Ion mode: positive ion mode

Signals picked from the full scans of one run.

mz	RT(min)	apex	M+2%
435.800	12.96	2.0e0	-
223.993	12.97	2.4e1	-
109.020	12.97	4.1e0	-
103.959	12.98	4.1e0	-
101.068	12.99	1.7e1	-
146.979	12.99	6.1e0	-
113.123	12.99	2.0e0	-
101.074	13.00	1.6e1	-
117.962	13.00	1.2e1	-
124.961	13.00	8.1e0	-
531.411	13.00	6.4e0	-
429.319	13.01	1.1e1	-
111.460	13.01	4.1e0	-
242.894	13.01	3.0e0	-
470.400	13.01	2.0e0	-
182.965	13.01	3.9e1	-
340.359	13.01	1.2e1	-
109.517	13.01	8.1e0	-
282.907	13.01	7.1e0	-
303.885	13.02	7.1e0	-
201.983	13.02	3.0e0	-
614.486	13.03	6.1e0	-
137.966	13.04	9.1e0	-
509.297	13.04	7.7e0	-
101.015	13.04	7.1e0	-
111.768	13.04	2.0e0	-
337.279	13.05	2.4e1	-
126.973	13.06	7.1e0	-
109.026	13.06	5.1e0	-
113.967	13.06	3.7e1	-
110.518	13.07	8.0e0	-
142.964	13.07	7.1e0	-
113.520	13.07	4.1e0	-
241.886	13.08	3.3e1	-
185.988	13.08	7.1e0	-
163.997	13.08	4.1e0	-
156.998	13.09	9.1e0	-
159.971	13.09	8.1e0	-
140.997	13.11	3.6e1	-
125.972	13.12	1.4e1	-
241.890	13.12	2.8e1	-
101.070	13.13	1.3e1	-
154.989	13.14	2.1e1	-
102.128	13.14	9.1e0	-
167.990	13.14	8.1e0	-
102.090	13.14	5.1e0	-
188.983	13.14	4.1e0	-
100.013	13.15	1.6e1	-
140.961	13.15	1.4e1	-
101.965	13.15	4.9e0	-
114.069	13.15	4.1e0	-
130.972	13.16	1.3e1	-
142.990	13.17	2.1e1	-
128.952	13.17	1.7e1	-
112.967	13.17	1.3e1	-
279.173	13.17	3.0e0	-
144.988	13.18	1.6e1	-
160.985	13.18	6.1e0	-
340.362	13.19	9.5e0	-
158.004	13.20	1.1e1	-
223.996	13.21	2.7e1	-
100.959	13.22	7.1e0	-
149.967	13.23	4.1e0	-
313.910	13.23	1.4e1	-
110.517	13.23	7.0e0	-
337.277	13.24	2.8e1	-
115.967	13.25	2.7e1	-
125.971	13.26	1.6e1	-
639.143	13.26	1.4e1	-
163.985	13.26	1.3e1	-
526.431	13.26	1.1e1	-
114.015	13.27	1.9e1	-
102.124	13.27	7.1e0	-
141.001	13.28	3.2e1	-
117.953	13.28	8.4e0	-
153.959	13.28	8.1e0	-
115.964	13.29	2.5e1	-
165.995	13.29	2.2e1	-
537.198	13.29	2.0e1	-
487.348	13.29	1.7e1	-
130.969	13.29	1.4e1	-
102.033	13.30	6.1e0	-
124.962	13.30	6.1e0	-
290.607	13.31	2.0e1	-
100.012	13.31	1.9e1	-
101.959	13.32	3.0e0	-
579.203	13.32	3.0e0	-
491.277	13.33	1.6e1	-
448.244	13.33	1.1e1	-
140.995	13.34	3.1e1	-
101.011	13.34	1.1e1	-
128.950	13.34	1.0e1	-
101.508	13.34	7.2e0	-
243.888	13.35	2.9e1	-
483.268	13.35	2.5e1	-
113.517	13.35	6.1e0	-
509.296	13.36	9.1e0	-
447.254	13.37	3.9e1	-
158.962	13.37	3.4e1	-
284.911	13.37	2.2e1	-
491.262	13.37	1.2e1	-
117.970	13.37	9.1e0	-
541.218	13.38	1.8e1	-
267.896	13.38	6.1e0	-
111.117	13.38	4.1e0	-
312.266	13.39	3.6e1	-
165.988	13.39	1.9e1	-
270.103	13.39	1.4e1	-
113.965	13.40	2.8e1	-
157.998	13.40	9.1e0	-
541.200	13.41	1.3e1	-
102.507	13.41	6.1e0	-
834.645	13.42	3.0e0	-
243.884	13.43	3.2e1	-
302.978	13.43	1.5e1	-
117.965	13.43	1.1e1	-
195.994	13.43	9.1e0	-
241.887	13.44	3.0e1	-
100.962	13.44	8.1e0	-
274.867	13.45	8.1e0	-
142.993	13.46	2.3e1	-
505.262	13.46	2.1e1	-
125.965	13.46	1.1e1	-
158.963	13.47	3.4e1	-
391.817	13.47	5.1e0	-
182.192	13.47	4.1e0	-
156.993	13.48	1.5e1	-
101.009	13.48	1.2e1	-
145.959	13.49	2.3e1	-
138.971	13.49	1.2e1	-
125.971	13.50	1.3e1	-
101.511	13.51	1.0e1	-
110.520	13.51	5.1e0	-
111.120	13.51	5.1e0	-
223.990	13.52	3.8e1	-
114.013	13.52	7.4e0	-
128.954	13.53	1.4e1	-
149.020	13.53	9.1e0	-
153.959	13.54	8.6e0	-
195.986	13.54	4.1e0	-
112.456	13.55	3.0e0	-
117.965	13.56	1.1e1	-
465.272	13.57	3.1e1	-
165.986	13.57	2.3e1	-
137.967	13.58	1.1e1	-
114.017	13.58	8.1e0	-
539.202	13.59	2.2e1	-
102.127	13.59	1.0e1	-
160.978	13.59	7.1e0	-
491.294	13.59	7.1e0	-
424.405	13.59	5.1e0	-
141.961	13.60	3.9e1	-
115.964	13.60	3.0e1	-
452.386	13.61	8.1e0	-
109.519	13.61	6.1e0	-
124.953	13.61	5.1e0	-
166.995	13.62	4.8e0	-
140.958	13.63	1.3e1	-
302.984	13.63	1.2e1	-
128.946	13.63	8.1e0	-
241.888	13.64	3.1e1	-
465.260	13.65	3.2e1	-
117.959	13.65	1.1e1	-
537.191	13.65	8.1e0	-
178.989	13.65	7.1e0	-
101.075	13.66	1.5e1	-
113.968	13.67	2.1e1	-
245.887	13.67	1.9e1	-
484.262	13.67	5.1e0	-
124.961	13.68	7.1e0	-
101.071	13.70	1.4e1	-
101.009	13.70	1.2e1	-
186.980	13.72	3.9e1	-
614.461	13.72	7.1e0	-
505.258	13.72	2.0e1	-
517.351	13.72	3.0e0	-
142.990	13.74	2.0e1	-
101.508	13.74	1.5e1	-
167.987	13.74	7.1e0	-
181.990	13.74	6.1e0	-
111.119	13.74	3.0e0	-
102.506	13.75	5.1e0	-
223.995	13.76	2.5e1	-
466.469	13.76	4.1e0	-
113.020	13.77	2.5e1	-
341.278	13.77	4.5e0	-
142.995	13.78	2.4e1	-
187.993	13.78	5.1e0	-
137.968	13.78	1.3e1	-
290.611	13.78	1.0e1	-
147.953	13.79	4.1e0	-
158.967	13.80	2.6e1	-
113.963	13.80	1.8e1	-
291.886	13.80	8.6e0	-
241.886	13.82	3.4e1	-
115.966	13.82	2.9e1	-
284.914	13.82	2.3e1	-
364.351	13.82	6.1e0	-
158.002	13.82	6.1e0	-
243.886	13.83	3.8e1	-
